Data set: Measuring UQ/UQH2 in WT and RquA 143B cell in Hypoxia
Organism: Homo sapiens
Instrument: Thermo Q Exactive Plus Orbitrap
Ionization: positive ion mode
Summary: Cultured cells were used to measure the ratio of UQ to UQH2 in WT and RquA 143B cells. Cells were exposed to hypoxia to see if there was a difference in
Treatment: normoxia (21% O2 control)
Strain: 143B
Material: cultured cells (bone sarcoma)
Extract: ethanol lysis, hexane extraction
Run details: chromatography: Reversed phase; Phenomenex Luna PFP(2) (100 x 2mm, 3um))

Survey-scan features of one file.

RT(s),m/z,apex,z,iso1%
259,713.454,5.1e4,-,-
259,826.684,3.7e4,-,-
259,623.385,3.1e4,1,44
260,600.517,6.7e4,-,-
260,964.691,3.3e4,1,65
260,943.629,1.3e5,1,52
260,764.561,1.3e5,-,-
260,969.655,8.0e4,1,61
260,631.492,4.4e4,-,-
260,655.568,4.1e4,-,-
260,855.577,3.5e4,-,-
260,644.641,3.3e4,-,-
260,782.657,1.4e5,1,61
260,839.614,1.3e5,1,59
260,834.637,1.3e5,-,-
260,646.618,1.3e5,1,44
260,850.674,1.1e5,1,53
260,835.629,1.0e5,-,-
260,784.585,9.7e4,-,-
260,626.524,6.9e4,-,-
260,644.632,4.9e4,-,-
260,793.566,3.8e4,-,-
260,722.591,3.7e4,-,-
260,868.689,3.0e4,1,47
260,828.697,1.2e5,1,59
260,602.612,7.6e4,-,-
260,605.607,5.9e4,-,-
260,627.417,5.0e4,1,28
260,805.449,3.5e4,-,-
260,833.588,3.3e4,-,-
260,724.503,1.4e5,-,-
260,783.566,7.6e4,-,-
260,701.427,7.2e4,1,39
260,686.613,5.4e4,1,53
260,996.722,4.0e4,1,47
260,685.558,4.0e4,-,-
260,643.663,3.6e4,-,-
260,765.648,3.4e4,-,-
260,720.048,1.3e5,1,21
260,749.068,1.2e5,1,21
260,688.628,3.8e4,-,-
260,866.658,3.3e4,1,70
260,662.519,3.0e4,-,-
261,664.625,1.6e5,1,38
261,666.641,1.2e5,1,45
261,778.089,1.1e5,1,24
261,627.532,5.9e4,-,-
261,605.540,3.1e4,-,-
261,688.618,3.8e4,1,43
261,777.588,1.6e5,-,-
261,784.603,9.8e4,-,-
261,636.596,5.5e4,1,46
261,727.562,3.1e4,-,-
261,832.644,6.7e4,-,-
261,659.669,3.0e4,-,-
261,807.110,8.7e4,1,25
261,612.164,3.2e4,-,-
261,803.657,4.3e4,-,-
261,607.635,3.9e4,-,-
261,741.526,3.7e4,-,-
262,836.127,5.9e4,1,27
262,682.568,3.6e4,-,-
262,798.525,3.0e4,-,-
262,711.437,8.3e4,1,43
262,603.532,7.6e4,-,-
262,635.522,5.3e4,-,-
262,660.663,4.0e4,-,-
262,764.525,6.3e4,-,-
262,738.506,3.8e4,-,-
262,819.654,9.6e4,-,-
262,832.591,6.2e4,-,-
262,685.573,3.4e4,-,-
263,834.605,7.9e4,-,-
263,817.633,6.3e4,-,-
263,842.649,9.3e4,-,-
263,791.640,4.4e4,-,-
263,784.565,1.1e5,-,-
263,841.616,1.1e5,-,-
263,798.655,9.3e4,-,-
263,764.503,8.3e4,-,-
263,813.614,5.3e4,-,-
263,929.652,4.8e4,-,-
263,844.654,4.6e4,1,71
263,826.660,3.8e4,-,-
263,698.501,3.5e4,-,-
263,659.542,3.1e4,-,-
264,623.385,3.2e4,1,51
264,627.420,1.1e5,1,40
264,865.151,5.0e4,-,-
264,644.618,4.8e4,-,-
264,659.654,4.6e4,-,-
264,607.621,4.5e4,-,-
264,643.655,3.7e4,-,-
264,683.534,3.4e4,-,-
264,893.679,4.5e4,2,76
264,799.665,4.1e4,-,-
264,656.651,3.8e4,-,-
264,710.446,3.4e4,-,-
264,626.626,1.3e5,1,46
264,629.636,1.0e5,-,-
264,602.620,7.2e4,1,28
264,609.584,4.7e4,-,-
264,624.606,3.7e4,-,-
265,778.579,6.0e4,-,-
265,807.570,5.0e4,-,-
265,660.669,4.7e4,-,-
265,788.900,4.6e4,-,-
265,711.445,3.9e4,1,46
265,726.490,3.3e4,-,-
265,677.423,6.2e4,-,-
266,694.455,6.0e4,-,-
266,649.398,1.2e5,1,37
266,611.600,1.4e5,-,-
266,695.455,4.7e4,-,-
266,672.537,3.9e4,-,-
266,686.182,3.7e4,1,57
266,663.454,1.6e5,1,48
266,883.774,7.5e4,-,-
266,662.619,6.2e4,-,-
266,855.743,1.5e5,1,61
266,654.553,7.3e4,-,-
266,662.611,5.9e4,-,-
266,897.736,5.1e4,-,-
266,655.567,8.0e4,-,-
266,737.544,7.3e4,-,-
266,716.563,6.2e4,-,-
266,686.596,1.0e5,-,-
266,739.843,8.5e4,-,-
266,765.297,5.4e4,-,-
266,739.358,1.0e5,-,-
266,739.294,9.8e4,-,-
266,608.574,9.2e4,1,51
266,607.557,8.6e4,-,-
266,632.523,6.4e4,-,-
266,694.562,5.8e4,-,-
266,861.645,4.3e4,-,-
266,641.531,3.8e4,-,-
266,675.516,3.0e4,-,-
267,832.403,1.3e5,-,-
267,717.571,6.3e4,-,-
267,683.537,6.0e4,-,-
267,874.787,5.3e4,-,-
267,664.558,1.4e5,-,-
267,676.485,1.5e5,-,-
267,635.527,7.6e4,-,-
267,609.326,6.5e4,1,53
267,700.579,6.4e4,-,-
267,620.488,5.9e4,-,-
267,663.480,1.5e5,-,-
267,846.625,1.2e5,-,-
267,651.639,9.8e4,-,-
267,970.699,5.5e4,-,-
267,653.450,3.7e4,-,-
267,659.518,1.5e5,-,-
267,683.216,1.4e5,1,46
267,969.712,8.2e4,-,-
267,642.190,7.3e4,-,-
267,731.570,5.4e4,-,-
267,616.405,5.0e4,-,-
267,641.186,4.2e4,-,-
267,650.476,3.7e4,-,-
267,686.441,3.2e4,-,-
267,602.432,3.2e4,-,-
267,693.555,1.6e5,-,-
267,637.480,1.1e5,-,-
267,690.536,8.8e4,-,-
267,672.595,7.1e4,-,-
267,629.628,6.3e4,-,-
267,944.701,5.4e4,-,-
267,682.222,4.9e4,-,-
267,615.490,5.1e4,-,-
267,737.553,1.6e5,-,-
267,658.648,1.6e5,-,-
267,633.507,1.5e5,-,-
267,973.747,1.5e5,-,-
267,656.643,1.0e5,-,-
267,946.708,9.6e4,1,81
267,829.689,8.9e4,-,-
267,902.613,8.1e4,-,-
267,730.570,8.0e4,-,-
267,726.549,7.9e4,-,-
267,643.197,4.0e4,-,-
267,795.689,1.3e5,-,-
267,618.617,1.3e5,-,-
267,929.663,9.7e4,-,-
267,983.744,6.6e4,-,-
267,657.634,5.7e4,-,-
267,895.706,5.6e4,-,-
267,647.629,5.3e4,-,-
267,614.725,4.0e4,-,-
268,971.699,5.0e4,-,-
268,616.499,4.0e4,-,-
268,968.710,1.4e5,-,-
268,869.677,1.4e5,-,-
268,714.513,1.2e5,-,-
268,626.617,1.2e5,1,55
268,982.728,1.1e5,-,-
268,617.633,9.6e4,-,-
268,634.508,7.3e4,-,-
268,914.668,5.1e4,-,-
